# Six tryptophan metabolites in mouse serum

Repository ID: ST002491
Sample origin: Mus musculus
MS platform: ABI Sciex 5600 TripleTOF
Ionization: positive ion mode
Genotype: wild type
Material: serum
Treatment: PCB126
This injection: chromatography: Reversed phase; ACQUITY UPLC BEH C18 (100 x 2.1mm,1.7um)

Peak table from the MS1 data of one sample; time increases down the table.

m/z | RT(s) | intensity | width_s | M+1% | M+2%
138.9704 | 159 | 1.2e2 | 38 | - | -
139.9856 | 159 | 1.2e2 | 38 | - | -
97.0290 | 159 | 1.1e2 | 43 | - | -
140.9614 | 159 | 1.1e2 | 43 | - | -
297.0833 | 159 | 1.1e2 | 31 | - | -
357.1514 | 159 | 1.0e2 | 31 | - | -
245.0784 | 159 | 9.9e1 | 19 | - | -
628.4364 | 159 | 9.2e1 | 24 | - | -
227.0893 | 162 | 5.4e2 | 52 | 23 | -
432.2662 | 162 | 3.9e2 | 12 | - | -
454.3046 | 162 | 3.2e2 | 43 | - | -
280.9956 | 162 | 2.9e2 | 14 | - | -
139.9629 | 162 | 2.7e2 | 48 | - | -
195.9134 | 162 | 2.6e2 | 64 | - | -
114.9711 | 162 | 2.5e2 | 43 | - | -
258.2517 | 162 | 2.5e2 | 31 | - | -
236.9406 | 162 | 2.4e2 | 43 | - | -
611.4010 | 162 | 2.3e2 | 36 | - | -
275.8893 | 162 | 2.3e2 | 55 | - | -
285.0941 | 162 | 2.2e2 | 19 | - | -
506.3431 | 162 | 2.1e2 | 24 | - | -
402.2205 | 162 | 2.0e2 | 14 | - | -
269.0997 | 162 | 2.0e2 | 24 | - | -
302.1670 | 162 | 1.9e2 | 45 | - | -
299.1110 | 162 | 1.8e2 | 24 | - | -
303.8859 | 162 | 1.8e2 | 36 | - | -
509.3316 | 162 | 1.7e2 | 12 | - | -
204.0569 | 162 | 1.6e2 | 38 | - | -
373.1826 | 162 | 1.6e2 | 26 | - | -
249.1841 | 162 | 1.4e2 | 17 | - | -
308.2086 | 162 | 1.3e2 | 17 | - | -
299.1838 | 162 | 1.3e2 | 43 | - | -
75.0438 | 162 | 1.2e2 | 33 | - | -
244.1239 | 162 | 1.2e2 | 36 | - | -
238.9290 | 162 | 1.2e2 | 21 | - | -
167.9172 | 162 | 1.2e2 | 21 | - | -
154.9664 | 162 | 1.1e2 | 45 | - | -
209.0794 | 162 | 9.8e1 | 26 | - | -
112.0063 | 164 | 1.3e2 | 50 | - | -
213.0747 | 166 | 1.5e2 | 31 | - | -
97.9684 | 169 | 7.6e2 | 59 | - | -
145.9296 | 169 | 2.7e2 | 48 | - | -
293.8575 | 169 | 1.8e2 | 26 | - | -
286.2824 | 169 | 1.7e2 | 38 | - | -
99.9685 | 169 | 1.6e2 | 48 | - | -
347.2437 | 169 | 1.4e2 | 12 | - | -
123.0435 | 169 | 1.2e2 | 48 | - | -
343.9165 | 169 | 1.1e2 | 12 | - | -
183.9636 | 169 | 9.7e1 | 12 | - | -
267.2687 | 169 | 8.7e1 | 14 | - | -
257.2479 | 171 | 1.0e3 | 55 | - | -
110.0083 | 171 | 6.7e2 | 45 | - | -
583.4076 | 171 | 6.3e2 | 10 | 37 | -
371.1024 | 171 | 3.6e2 | 64 | - | -
329.1587 | 171 | 3.3e2 | 48 | - | -
287.1467 | 171 | 3.2e2 | 40 | - | -
355.0727 | 171 | 3.2e2 | 14 | - | -
294.1979 | 171 | 3.2e2 | 19 | - | -
258.1398 | 171 | 2.6e2 | 24 | - | -
314.1674 | 171 | 2.6e2 | 10 | - | -
177.9487 | 171 | 2.5e2 | 36 | - | -
368.2717 | 171 | 2.5e2 | 36 | - | -
372.1043 | 171 | 2.3e2 | 14 | - | -
286.1362 | 171 | 2.2e2 | 24 | - | -
279.0932 | 171 | 2.2e2 | 17 | - | -
327.8538 | 171 | 2.1e2 | 19 | - | -
539.3441 | 171 | 2.1e2 | 12 | - | -
385.2201 | 171 | 2.1e2 | 21 | - | -
116.0708 | 171 | 1.8e2 | 48 | - | -
272.8803 | 171 | 1.7e2 | 10 | - | -
140.9917 | 171 | 1.7e2 | 45 | - | -
229.1051 | 171 | 1.7e2 | 43 | - | -
460.2663 | 171 | 1.6e2 | 19 | - | -
177.0133 | 171 | 1.5e2 | 10 | - | -
87.0439 | 171 | 1.5e2 | 17 | - | -
191.9348 | 171 | 1.5e2 | 12 | - | -
157.9665 | 171 | 1.3e2 | 36 | - | -
115.0390 | 171 | 1.1e2 | 14 | - | -
119.0875 | 171 | 1.0e2 | 10 | - | -
56.0494 | 171 | 1.0e2 | 17 | - | -
144.9585 | 171 | 1.0e2 | 21 | - | -
158.1548 | 171 | 1.0e2 | 19 | - | -
185.1160 | 171 | 8.6e1 | 21 | - | -
83.9402 | 171 | 7.3e1 | 14 | - | -
59.0491 | 174 | 2.9e2 | 55 | - | -
155.0311 | 174 | 2.1e2 | 14 | - | -
56.9419 | 174 | 1.8e2 | 43 | - | -
60.0441 | 174 | 1.8e2 | 38 | - | -
231.9672 | 174 | 1.5e2 | 12 | - | -
373.1003 | 174 | 1.1e2 | 36 | - | -
227.9961 | 176 | 1.8e2 | 17 | - | -
310.8491 | 176 | 1.5e2 | 43 | - | -
621.4155 | 176 | 1.1e2 | 14 | - | -
262.1659 | 178 | 1.6e3 | 7 | - | -
194.1180 | 178 | 1.4e3 | 7 | - | -
239.1389 | 178 | 4.6e2 | 14 | - | -
258.1196 | 178 | 2.2e2 | 10 | - | -
340.1463 | 178 | 2.1e2 | 17 | - | -
359.1025 | 181 | 1.1e3 | 10 | - | -
234.0974 | 181 | 7.3e2 | 7 | - | -
338.0884 | 181 | 4.7e2 | 7 | - | -
821.3693 | 181 | 1.7e2 | 38 | - | -
155.0680 | 181 | 1.7e2 | 33 | - | -
367.1515 | 183 | 1.9e3 | 7 | - | -
275.1104 | 183 | 1.8e3 | 12 | - | -
343.1726 | 183 | 1.3e3 | 21 | - | -
199.0944 | 183 | 1.0e3 | 50 | 19 | -
201.0733 | 183 | 1.0e3 | 10 | - | -
173.0787 | 183 | 7.9e2 | 7 | - | -
655.1700 | 183 | 6.0e2 | 10 | - | -
357.1888 | 183 | 5.3e2 | 76 | - | -
132.1017 | 183 | 4.6e2 | 10 | - | -
171.0635 | 183 | 3.8e2 | 12 | - | -
190.9335 | 183 | 3.6e2 | 55 | - | -
182.9622 | 183 | 3.6e2 | 74 | - | -
153.0539 | 183 | 2.8e2 | 10 | - | -
125.9861 | 183 | 2.0e2 | 24 | - | -
171.9928 | 183 | 1.8e2 | 10 | - | -
382.2797 | 183 | 1.6e2 | 10 | - | -
279.0990 | 185 | 1.7e3 | 19 | - | -
354.1303 | 185 | 1.3e3 | 10 | - | -
297.1087 | 185 | 9.2e2 | 10 | - | -
211.0581 | 185 | 6.1e2 | 14 | - | -
144.0656 | 185 | 4.5e2 | 7 | - | -
136.0757 | 185 | 3.3e2 | 12 | - | -
360.2077 | 185 | 2.2e2 | 50 | - | -
235.1614 | 185 | 1.1e2 | 12 | - | -
237.0872 | 188 | 1.5e3 | 7 | - | -
301.0831 | 188 | 9.7e2 | 10 | - | -
240.1018 | 193 | 1.2e3 | 10 | - | -
127.0381 | 193 | 5.4e2 | 7 | - | -
189.0715 | 193 | 4.4e2 | 12 | - | -
390.2538 | 193 | 2.9e2 | 26 | - | -
245.0984 | 193 | 2.2e2 | 17 | - | -
561.3602 | 193 | 1.2e2 | 26 | - | -
311.0727 | 195 | 9.9e2 | 12 | - | -
221.0913 | 195 | 6.7e2 | 12 | - | -
297.1433 | 195 | 3.9e2 | 14 | - | -
403.2322 | 195 | 3.5e2 | 17 | - | -
184.9854 | 195 | 3.1e2 | 21 | - | -
345.1855 | 195 | 2.3e2 | 21 | - | -
172.0965 | 197 | 6.6e2 | 7 | - | -
611.4013 | 197 | 3.3e2 | 19 | - | -
641.4505 | 197 | 3.3e2 | 33 | - | -
126.9646 | 197 | 2.9e2 | 21 | - | -
484.1198 | 197 | 1.6e2 | 21 | - | -
56.9418 | 197 | 1.4e2 | 38 | - | -
146.0809 | 200 | 1.3e3 | 7 | - | -
353.0845 | 200 | 7.5e2 | 14 | - | -
190.0455 | 202 | 8.4e2 | 12 | - | -
373.0963 | 202 | 3.7e2 | 12 | - | -
82.0143 | 202 | 1.1e2 | 26 | - | -
173.0664 | 204 | 1.7e3 | 10 | - | -
169.0181 | 204 | 1.5e3 | 10 | - | -
199.0296 | 204 | 1.0e3 | 10 | - | -
240.0569 | 204 | 6.5e2 | 10 | - | -
541.3963 | 204 | 5.9e2 | 17 | - | -
332.2121 | 204 | 5.7e2 | 14 | - | -
505.3350 | 204 | 5.6e2 | 21 | - | -
194.9879 | 204 | 5.5e2 | 7 | - | -
533.3298 | 204 | 4.4e2 | 40 | - | -
506.3387 | 204 | 4.2e2 | 12 | - | -
426.3103 | 204 | 4.2e2 | 33 | - | -
269.1366 | 204 | 4.1e2 | 107 | - | -
203.0210 | 204 | 4.1e2 | 7 | - | -
591.3719 | 204 | 3.7e2 | 17 | - | -
116.0727 | 204 | 3.6e2 | 14 | - | -
249.1832 | 204 | 3.3e2 | 21 | - | -
561.3206 | 204 | 3.3e2 | 10 | - | -
279.1761 | 204 | 2.8e2 | 26 | - | -
307.2128 | 204 | 2.3e2 | 19 | - | -
216.1284 | 204 | 2.3e2 | 102 | - | -
128.9709 | 204 | 2.2e2 | 43 | - | -
56.9648 | 204 | 2.2e2 | 17 | - | -
275.1626 | 204 | 2.1e2 | 17 | - | -
372.1044 | 204 | 2.0e2 | 29 | - | -
352.2405 | 204 | 2.0e2 | 29 | - | -
163.0762 | 204 | 1.5e2 | 36 | - | -
314.1652 | 204 | 1.4e2 | 21 | - | -
145.9546 | 204 | 1.3e2 | 31 | - | -
187.0718 | 204 | 1.1e2 | 21 | - | -
489.3043 | 207 | 6.2e2 | 102 | - | -
200.0352 | 207 | 3.9e2 | 12 | - | -
600.4382 | 207 | 2.2e2 | 50 | - | -
161.9715 | 207 | 1.6e2 | 24 | - | -
184.0608 | 207 | 1.5e2 | 24 | - | -
130.9661 | 212 | 1.9e3 | 328 | - | -
112.9555 | 212 | 1.2e3 | 247 | - | -
293.8541 | 212 | 1.0e2 | 17 | - | -
334.1343 | 214 | 1.6e3 | 12 | - | -
230.0960 | 214 | 6.8e2 | 10 | - | -
335.1287 | 214 | 6.0e2 | 38 | - | -
356.1170 | 214 | 3.4e2 | 10 | - | -
336.1299 | 214 | 2.5e2 | 24 | - | -
210.9273 | 214 | 2.2e2 | 14 | - | -
171.9927 | 214 | 2.0e2 | 36 | - | -
60.0446 | 214 | 1.2e2 | 40 | - | -
140.9933 | 214 | 1.2e2 | 14 | - | -
241.0692 | 214 | 1.1e2 | 14 | - | -
305.1579 | 214 | 1.0e2 | 21 | - | -
110.9598 | 214 | 9.7e1 | 14 | - | -
189.9276 | 214 | 9.3e1 | 14 | - | -
181.0470 | 216 | 1.7e3 | 10 | - | -
225.0738 | 216 | 1.3e3 | 10 | - | -
185.0795 | 216 | 8.3e2 | 26 | - | -
140.0680 | 216 | 7.7e2 | 57 | - | -
141.0543 | 216 | 4.1e2 | 12 | - | -
302.0076 | 216 | 3.9e2 | 12 | - | -
358.1999 | 216 | 3.5e2 | 12 | - | -
113.0593 | 216 | 2.9e2 | 10 | - | -
313.9077 | 216 | 2.9e2 | 29 | - | -
193.9252 | 216 | 2.8e2 | 19 | - | -
67.0215 | 216 | 2.6e2 | 181 | - | -
258.8871 | 216 | 2.5e2 | 24 | - | -
236.9397 | 216 | 2.2e2 | 40 | - | -
393.2980 | 216 | 2.2e2 | 14 | - | -
108.0804 | 216 | 2.2e2 | 12 | - | -
102.0913 | 216 | 2.1e2 | 26 | - | -
528.3756 | 216 | 2.0e2 | 31 | - | -
142.9610 | 216 | 1.9e2 | 26 | - | -
385.2191 | 216 | 1.8e2 | 26 | - | -
275.8907 | 216 | 1.6e2 | 26 | - | -
397.1917 | 216 | 1.5e2 | 12 | - | -
185.9250 | 216 | 1.5e2 | 14 | - | -
223.0642 | 216 | 1.5e2 | 26 | - | -
69.0116 | 216 | 1.2e2 | 12 | - | -
172.9567 | 216 | 1.1e2 | 31 | - | -
111.0095 | 216 | 9.3e1 | 14 | - | -
130.0859 | 219 | 7.2e2 | 10 | - | -
148.9327 | 219 | 1.0e2 | 14 | - | -
401.1753 | 219 | 6.8e1 | 19 | - | -
55.0078 | 221 | 2.6e2 | 43 | - | -
194.1174 | 223 | 2.5e2 | 24 | - | -
180.0631 | 223 | 2.1e2 | 10 | - | -
388.2394 | 223 | 1.7e2 | 26 | - | -
213.0739 | 226 | 3.4e2 | 26 | - | -
570.3924 | 226 | 2.8e2 | 29 | - | -
553.3594 | 226 | 2.0e2 | 36 | - | -
299.1115 | 226 | 1.8e2 | 26 | - | -
182.9853 | 226 | 1.7e2 | 24 | - | -
539.3440 | 226 | 1.6e2 | 40 | - | -
269.1013 | 226 | 1.5e2 | 12 | - | -
300.1495 | 226 | 1.5e2 | 19 | - | -
481.3052 | 226 | 1.4e2 | 14 | - | -
233.9818 | 226 | 1.3e2 | 21 | - | -
655.4329 | 226 | 1.3e2 | 17 | - | -
73.9444 | 226 | 1.2e2 | 21 | - | -
336.1565 | 228 | 5.8e2 | 14 | - | -
310.2313 | 228 | 3.2e2 | 10 | - | -
327.1402 | 228 | 2.9e2 | 14 | - | -
369.1950 | 228 | 2.6e2 | 14 | - | -
470.3304 | 228 | 2.6e2 | 17 | - | -
201.0734 | 228 | 2.5e2 | 19 | - | -
344.1764 | 228 | 2.4e2 | 10 | - | -
597.3900 | 228 | 2.2e2 | 14 | - | -
258.1401 | 228 | 1.9e2 | 33 | - | -
153.0527 | 228 | 1.9e2 | 57 | - | -
131.9680 | 228 | 1.6e2 | 24 | - | -
158.1545 | 228 | 1.5e2 | 26 | - | -
621.4196 | 228 | 1.4e2 | 19 | - | -
405.2852 | 228 | 1.4e2 | 21 | - | -
291.9521 | 228 | 1.4e2 | 24 | - | -
107.0494 | 228 | 1.3e2 | 14 | - | -
161.0124 | 228 | 1.2e2 | 36 | - | -
122.0958 | 231 | 2.4e2 | 10 | - | -
379.2323 | 231 | 1.5e2 | 12 | - | -
371.2081 | 233 | 4.6e2 | 14 | - | -
173.0794 | 233 | 3.8e2 | 17 | - | -
215.0913 | 233 | 1.6e2 | 14 | - | -
225.0739 | 235 | 1.7e3 | 21 | - | -
101.0592 | 235 | 7.4e2 | 14 | - | -
280.1659 | 235 | 6.4e2 | 7 | - | -
139.0751 | 235 | 4.4e2 | 14 | - | -
129.0537 | 235 | 3.5e2 | 26 | - | -
199.0587 | 235 | 3.5e2 | 14 | - | -
286.1388 | 235 | 2.9e2 | 14 | - | -
426.3097 | 235 | 2.5e2 | 38 | - | -
403.2291 | 235 | 2.3e2 | 17 | - | -
245.0988 | 235 | 1.4e2 | 29 | - | -
563.3748 | 238 | 5.3e2 | 19 | - | -
820.8730 | 238 | 3.8e2 | 21 | - | -
247.1296 | 240 | 1.0e3 | 17 | - | -
287.1447 | 240 | 3.5e2 | 26 | - | -
368.2713 | 240 | 3.0e2 | 64 | - | -
243.1194 | 242 | 1.8e3 | 12 | - | -
255.0595 | 242 | 1.3e3 | 12 | - | -
445.2785 | 242 | 1.0e3 | 10 | - | -
308.0862 | 242 | 7.7e2 | 19 | - | -
131.9293 | 242 | 6.3e2 | 131 | - | -
413.2676 | 242 | 6.1e2 | 24 | - | -
329.1575 | 242 | 5.3e2 | 40 | - | -
56.0122 | 242 | 5.2e2 | 12 | - | -
89.9395 | 242 | 4.5e2 | 252 | - | -
453.3059 | 245 | 8.7e2 | 36 | - | -
214.1149 | 245 | 7.1e2 | 19 | - | -
316.1805 | 245 | 6.5e2 | 19 | - | -
332.2131 | 245 | 6.2e2 | 19 | - | -
293.1968 | 245 | 6.1e2 | 21 | - | -
330.1976 | 245 | 5.2e2 | 24 | - | -
387.2002 | 245 | 5.2e2 | 17 | - | -
454.3024 | 245 | 4.5e2 | 19 | - | -
208.9444 | 245 | 3.4e2 | 19 | - | -
315.1460 | 245 | 3.3e2 | 21 | - | -
548.3510 | 245 | 3.2e2 | 19 | - | -
485.3592 | 247 | 9.3e2 | 10 | - | -
73.9440 | 247 | 1.0e2 | 14 | - | -
118.0857 | 250 | 7.1e2 | 33 | - | -
151.0379 | 250 | 3.4e2 | 10 | - | -
295.0926 | 250 | 2.6e2 | 14 | - | -
410.2817 | 250 | 2.2e2 | 31 | - | -
600.4356 | 250 | 1.6e2 | 10 | - | -
271.1163 | 252 | 4.3e2 | 119 | - | -
429.2476 | 252 | 4.1e2 | 33 | - | -
224.0926 | 252 | 3.5e2 | 12 | - | -
390.2565 | 252 | 3.4e2 | 7 | - | -
553.3607 | 252 | 3.2e2 | 24 | - | -
258.1377 | 252 | 3.1e2 | 36 | - | -
542.3942 | 252 | 2.9e2 | 10 | - | -
338.2203 | 252 | 2.8e2 | 36 | - | -
821.3726 | 252 | 2.5e2 | 10 | - | -
133.9272 | 252 | 2.5e2 | 316 | - | -
388.2389 | 252 | 2.5e2 | 31 | - | -
184.9851 | 252 | 2.0e2 | 33 | - | -
621.4188 | 252 | 1.9e2 | 17 | - | -
171.9920 | 252 | 1.8e2 | 19 | - | -
126.9653 | 252 | 1.8e2 | 19 | - | -
229.1023 | 252 | 1.7e2 | 17 | - | -
215.0165 | 252 | 1.6e2 | 14 | - | -
245.0991 | 252 | 1.5e2 | 21 | - | -
382.2788 | 252 | 1.5e2 | 17 | - | -
663.4294 | 252 | 1.4e2 | 21 | - | -
558.4203 | 252 | 1.2e2 | 19 | - | -
304.1501 | 254 | 1.1e3 | 12 | 17 | -
360.2054 | 259 | 3.8e2 | 10 | - | -
699.4885 | 259 | 2.3e2 | 14 | - | -
445.1215 | 259 | 1.6e2 | 14 | - | -
293.8552 | 259 | 1.5e2 | 29 | - | -
199.0948 | 261 | 1.6e3 | 17 | - | -
503.3212 | 261 | 4.3e2 | 38 | - | -
274.1711 | 261 | 3.9e2 | 90 | - | -
526.3653 | 261 | 3.7e2 | 14 | - | -
163.0767 | 261 | 3.5e2 | 10 | - | -
239.1504 | 261 | 3.5e2 | 10 | - | -
181.0839 | 261 | 3.5e2 | 19 | - | -
55.9341 | 261 | 3.3e2 | 511 | - | -
275.1119 | 261 | 3.3e2 | 14 | - | -
374.2224 | 261 | 3.2e2 | 12 | - | -
195.9128 | 261 | 3.1e2 | 12 | - | -
172.9765 | 261 | 3.0e2 | 10 | - | -
597.3880 | 261 | 2.5e2 | 43 | - | -
443.2616 | 261 | 2.4e2 | 17 | - | -
531.3144 | 261 | 2.4e2 | 29 | - | -
633.3813 | 261 | 2.3e2 | 38 | - | -
193.9256 | 261 | 2.1e2 | 17 | - | -
371.3174 | 261 | 2.0e2 | 19 | - | -
187.9242 | 261 | 1.9e2 | 21 | - | -
470.3330 | 261 | 1.8e2 | 17 | - | -
198.0820 | 261 | 1.5e2 | 21 | - | -
561.3619 | 261 | 1.5e2 | 14 | - | -
649.4114 | 261 | 1.4e2 | 24 | - | -
184.0585 | 261 | 1.4e2 | 12 | - | -
223.9892 | 261 | 9.6e1 | 21 | - | -
122.9637 | 264 | 9.2e2 | 238 | - | -
259.1161 | 264 | 4.6e2 | 10 | - | -
473.2714 | 264 | 4.1e2 | 10 | - | -
255.0835 | 264 | 3.5e2 | 10 | - | -
369.1972 | 264 | 3.3e2 | 29 | - | -
330.1635 | 264 | 3.1e2 | 10 | - | -
446.2799 | 264 | 2.3e2 | 14 | - | -
570.3904 | 264 | 2.3e2 | 109 | - | -
314.1659 | 264 | 2.2e2 | 33 | - | -
379.2344 | 264 | 1.9e2 | 40 | - | -
215.0896 | 264 | 1.6e2 | 29 | - | -
102.0908 | 264 | 1.6e2 | 48 | - | -
294.8645 | 264 | 1.3e2 | 29 | - | -
223.0947 | 264 | 1.2e2 | 14 | - | -
123.9635 | 264 | 8.2e1 | 26 | - | -
194.0757 | 266 | 6.7e2 | 14 | - | -
318.1667 | 266 | 5.2e2 | 12 | - | -
286.1375 | 266 | 3.2e2 | 26 | - | -
225.0742 | 266 | 3.1e2 | 19 | - | -
287.1460 | 266 | 2.2e2 | 21 | - | -
218.9700 | 269 | 6.8e2 | 10 | - | -
269.9516 | 269 | 4.0e2 | 7 | - | -
308.0885 | 269 | 2.8e2 | 24 | - | -
283.1264 | 271 | 1.4e3 | 14 | - | -
205.1050 | 271 | 8.7e2 | 17 | - | -
141.0909 | 271 | 5.4e2 | 14 | - | -
253.9791 | 271 | 4.6e2 | 10 | - | -
605.3873 | 271 | 3.7e2 | 48 | - | -
295.0891 | 271 | 3.0e2 | 29 | - | -
448.2952 | 271 | 2.8e2 | 48 | - | -
310.9799 | 271 | 2.3e2 | 10 | - | -
139.0737 | 271 | 2.1e2 | 24 | - | -
55.0058 | 271 | 2.0e2 | 24 | - | -
495.3172 | 271 | 1.9e2 | 59 | - | -
412.2904 | 271 | 1.9e2 | 43 | - | -
468.3233 | 271 | 1.5e2 | 24 | - | -
294.1961 | 271 | 1.5e2 | 43 | - | -
301.1256 | 271 | 1.2e2 | 29 | - | -
